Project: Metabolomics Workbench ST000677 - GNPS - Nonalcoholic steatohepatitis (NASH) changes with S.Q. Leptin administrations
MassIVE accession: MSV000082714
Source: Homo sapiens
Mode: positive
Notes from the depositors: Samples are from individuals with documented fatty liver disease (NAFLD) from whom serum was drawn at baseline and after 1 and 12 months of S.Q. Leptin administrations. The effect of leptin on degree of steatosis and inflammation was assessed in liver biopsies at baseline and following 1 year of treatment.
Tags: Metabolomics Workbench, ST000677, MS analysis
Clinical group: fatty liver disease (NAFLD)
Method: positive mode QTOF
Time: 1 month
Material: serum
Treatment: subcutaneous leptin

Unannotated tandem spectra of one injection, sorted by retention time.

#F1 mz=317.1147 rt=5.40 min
#|mass|Abundance
1|59.0643|57
2|196.9499|13
3|214.9595|27
4|256.9691|150
5|257.2526|30
6|300.3142|49
7|317.1141|999

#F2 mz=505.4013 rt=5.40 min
#|mass|Abundance
1|59.0627|314
2|427.3456|14
3|463.3682|28
4|488.3167|29
5|505.3990|999

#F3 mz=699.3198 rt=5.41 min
#|mass|Abundance
1|119.0866|264
2|120.0889|68
3|184.0717|122
4|421.3290|56
5|494.4975|54
6|516.4651|209
7|516.4936|101
8|639.1764|116
9|640.4789|671
10|653.4560|121
11|654.4422|999
12|699.3112|65

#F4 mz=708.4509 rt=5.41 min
#|mass|Abundance
1|88.1126|101
2|259.1993|10
3|525.5074|44
4|621.3417|59
5|621.3700|13
6|648.4750|6
7|648.5075|11
8|649.4988|94
9|650.4299|5
10|691.3340|6
11|708.4445|999

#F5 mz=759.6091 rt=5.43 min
#|mass|Abundance
1|184.0728|261
2|701.5591|999

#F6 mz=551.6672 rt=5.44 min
#|mass|Abundance
1|59.0628|182
2|239.1517|9
3|273.2191|10
4|301.1254|10
5|302.1464|8
6|431.2963|9
7|442.1979|9
8|469.3378|111
9|469.3724|29
10|491.3403|13
11|515.4593|17
12|516.3890|13
13|516.4500|37
14|533.4005|14
15|533.4809|50
16|534.4734|24
17|551.6637|999

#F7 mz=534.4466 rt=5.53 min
#|mass|Abundance
1|88.1136|999
2|439.1272|245
3|517.3311|148

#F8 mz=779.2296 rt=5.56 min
#|mass|Abundance
1|184.0731|999
2|185.0769|113
3|356.0718|41
4|357.0654|43
5|372.1035|57
6|373.0967|40
7|374.1034|45
8|744.2083|45
9|779.2328|603

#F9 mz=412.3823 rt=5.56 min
#|mass|Abundance
1|59.0649|8
2|109.1063|8
3|111.1192|16
4|114.0925|21
5|156.1387|136
6|174.1542|44
7|297.2831|100
8|383.2640|24
9|395.3217|20
10|395.3872|132
11|412.3767|999

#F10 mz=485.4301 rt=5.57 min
#|mass|Abundance
1|59.0630|285
2|256.2603|60
3|403.2494|36
4|485.4322|999

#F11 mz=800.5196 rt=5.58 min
#|mass|Abundance
1|184.0722|23
2|595.4737|11
3|617.4518|111
4|741.4474|131
5|742.5485|12
6|800.5276|999

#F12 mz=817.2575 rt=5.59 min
#|mass|Abundance
1|59.0659|35
2|179.1086|232
3|184.0754|40
4|219.1815|216
5|617.4523|49
6|634.4415|49
7|634.5001|66
8|711.5253|87
9|758.4152|90
10|758.5561|54
11|758.5723|90
12|759.5350|72
13|769.5098|36
14|782.5523|55
15|787.0094|55
16|800.5005|74
17|800.5278|129
18|817.2604|999

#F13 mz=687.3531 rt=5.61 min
#|mass|Abundance
1|71.0854|55
2|149.0234|464
3|150.0276|166
4|167.0255|54
5|167.0401|70
6|184.0739|228
7|205.0878|155
8|206.0932|47
9|261.1524|88
10|279.1598|344
11|280.1425|73
12|280.1610|257
13|391.2808|932
14|392.2831|999
15|392.3174|83
16|432.1021|68

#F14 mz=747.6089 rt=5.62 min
#|mass|Abundance
1|184.0723|398
2|689.5573|951
3|747.6010|999

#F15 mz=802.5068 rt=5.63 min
#|mass|Abundance
1|203.1426|52
2|219.1735|999
3|220.1763|688
4|619.4673|50
5|729.4644|123
6|743.4623|61
7|785.5275|527

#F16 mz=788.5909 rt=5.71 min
#|mass|Abundance
1|184.0727|122
2|730.5381|999
3|788.5931|307

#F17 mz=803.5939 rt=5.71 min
#|mass|Abundance
1|184.0733|78
2|219.1748|999
3|220.1784|828
4|221.1814|219
5|620.4755|45
6|730.4695|58
7|744.4623|63
8|786.5359|377

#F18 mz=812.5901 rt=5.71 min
#|mass|Abundance
1|184.0726|124
2|754.5370|999
3|812.5951|494

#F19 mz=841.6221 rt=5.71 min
#|mass|Abundance
1|184.0728|129
2|451.3541|57
3|753.5066|49
4|754.5427|999
5|782.4906|72
6|782.5540|96
7|783.5721|290
8|783.6026|161

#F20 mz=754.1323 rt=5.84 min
#|mass|Abundance
1|184.0731|999
2|468.3154|42
3|570.4569|90
4|726.5611|77
5|727.5560|70
6|728.5695|42
7|730.5454|88
8|750.5606|50

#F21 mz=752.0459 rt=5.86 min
#|mass|Abundance
1|184.0714|79
2|542.4951|99
3|569.4505|43
4|595.4663|83
5|666.4857|217
6|719.4673|145
7|725.5582|999
8|726.5530|48
9|752.0427|313

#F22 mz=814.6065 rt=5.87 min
#|mass|Abundance
1|184.0728|110
2|756.5547|999
3|814.6054|278

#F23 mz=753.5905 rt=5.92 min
#|mass|Abundance
1|184.0728|999
2|185.0744|89
3|619.4617|53
4|620.4740|42
5|666.4851|76
6|703.5696|387
7|704.5739|307
8|725.5555|356
9|726.5580|304
10|735.5756|53

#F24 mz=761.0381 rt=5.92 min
#|mass|Abundance
1|184.0722|207
2|703.5729|999
3|761.0387|418

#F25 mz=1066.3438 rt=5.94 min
#|mass|Abundance
1|184.0725|146
2|666.4791|114
3|703.5742|999
4|704.5762|493
5|725.5562|614
6|726.5536|350
7|1066.3453|580

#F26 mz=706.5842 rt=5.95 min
#|mass|Abundance
1|184.0732|288
2|185.0760|130
3|186.0774|111
4|187.0802|15
5|688.5737|18
6|706.5831|999

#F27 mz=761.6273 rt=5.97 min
#|mass|Abundance
1|184.0732|232
2|703.5762|999

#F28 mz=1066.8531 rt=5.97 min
#|mass|Abundance
1|184.0744|121
2|666.4777|144
3|667.4750|45
4|703.5792|686
5|704.5745|903
6|705.5803|227
7|706.5901|66
8|725.5571|503
9|726.5661|444
10|727.5567|169
11|1066.8525|999

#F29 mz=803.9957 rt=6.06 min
#|mass|Abundance
1|146.9813|67
2|184.0733|92
3|599.5048|139
4|620.4721|72
5|621.4850|799
6|744.4681|66
7|745.4794|999
8|745.5531|377
9|801.9860|56

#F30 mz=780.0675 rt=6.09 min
#|mass|Abundance
1|184.0725|999
2|596.4805|153
3|720.4658|122

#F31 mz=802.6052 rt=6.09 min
#|mass|Abundance
1|184.0728|167
2|219.1731|77
3|619.4717|313
4|743.4612|354
5|744.5543|999

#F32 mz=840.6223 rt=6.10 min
#|mass|Abundance
1|184.0725|102
2|782.5696|999
3|840.6204|250

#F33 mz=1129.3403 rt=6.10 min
#|mass|Abundance
1|666.4892|98
2|692.4836|42
3|692.5122|62
4|725.5524|140
5|725.5839|22
6|725.5947|22
7|726.5646|28
8|751.5685|521
9|752.5950|45
10|778.5251|23
11|778.5497|74
12|782.5788|23
13|804.5457|45
14|804.5743|55
15|1129.3370|999

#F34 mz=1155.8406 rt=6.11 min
#|mass|Abundance
1|568.5133|19
2|692.4991|51
3|719.4683|33
4|725.5292|31
5|725.5525|67
6|725.5854|71
7|745.4680|18
8|745.4958|22
9|751.5699|355
10|752.5666|44
11|752.5830|34
12|752.6035|29
13|753.5640|31
14|778.5042|20
15|778.5490|90
16|804.5458|167
17|804.5809|23
18|805.5806|37
19|829.5485|19
20|1155.8379|999

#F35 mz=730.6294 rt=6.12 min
#|mass|Abundance
1|184.0727|999
2|185.0758|270
3|712.5826|82
4|728.2652|52

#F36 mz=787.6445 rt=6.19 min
#|mass|Abundance
1|184.0731|958
2|185.0766|114
3|727.5687|130
4|728.4617|190
5|729.5917|999

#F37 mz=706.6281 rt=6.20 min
#|mass|Abundance
1|184.0733|999
2|185.0763|228

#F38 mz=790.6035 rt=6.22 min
#|mass|Abundance
1|184.0731|618
2|649.5181|73
3|732.5565|999

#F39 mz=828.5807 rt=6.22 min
#|mass|Abundance
1|623.5013|102
2|645.4872|741
3|769.4796|999
4|825.9053|41

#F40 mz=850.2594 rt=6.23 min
#|mass|Abundance
1|147.0692|12
2|184.0730|113
3|223.0602|11
4|266.9940|40
5|281.0490|66
6|341.0185|64
7|355.0698|279
8|371.1003|249
9|429.0921|137
10|445.1264|130
11|503.0801|23
12|503.1129|70
13|519.1436|24
14|577.1409|18
15|645.4888|41
16|769.4750|21
17|769.5063|17
18|806.5710|83
19|807.5755|17
20|815.2283|103
21|832.5408|17
22|850.2607|999

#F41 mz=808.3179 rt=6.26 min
#|mass|Abundance
1|184.0729|999
2|185.0759|226
3|186.0771|78
4|805.9971|57

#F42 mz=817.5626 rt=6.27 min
#|mass|Abundance
1|184.0730|251
2|758.5710|84
3|759.5674|999
4|806.5660|98

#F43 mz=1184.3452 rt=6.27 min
#|mass|Abundance
1|184.0711|48
2|745.4847|81
3|780.5326|81
4|780.5637|69
5|782.5699|527
6|783.5726|75
7|804.5487|999
8|805.5512|174
9|806.5657|129
10|828.5232|54
11|828.5699|48
12|1184.3301|512

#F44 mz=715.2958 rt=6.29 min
#|mass|Abundance
1|184.0747|999
2|574.4858|739
3|574.5294|44

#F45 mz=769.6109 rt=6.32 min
#|mass|Abundance
1|579.5344|123
2|580.5379|999
3|752.5496|94
4|758.5641|92

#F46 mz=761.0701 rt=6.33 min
#|mass|Abundance
1|124.9997|48
2|184.0730|999
3|185.0761|343
4|186.0775|150

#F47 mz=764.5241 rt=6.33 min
#|mass|Abundance
1|579.5341|161
2|623.5038|999
3|764.5276|823

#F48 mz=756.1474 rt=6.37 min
#|mass|Abundance
1|124.9968|43
2|184.0723|999
3|185.0742|87

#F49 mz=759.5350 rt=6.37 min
#|mass|Abundance
1|86.0970|49
2|124.9994|110
3|184.0722|999
4|184.8564|73
5|184.9611|54
6|185.0744|395
7|497.3427|62
8|757.1535|229

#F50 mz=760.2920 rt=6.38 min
#|mass|Abundance
1|124.9996|64
2|184.0726|999
3|185.0756|374
4|186.0772|130
5|758.1507|53

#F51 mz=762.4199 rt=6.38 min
#|mass|Abundance
1|184.0726|999
2|185.0750|496
3|186.0768|480
4|187.0810|105
5|760.1564|47
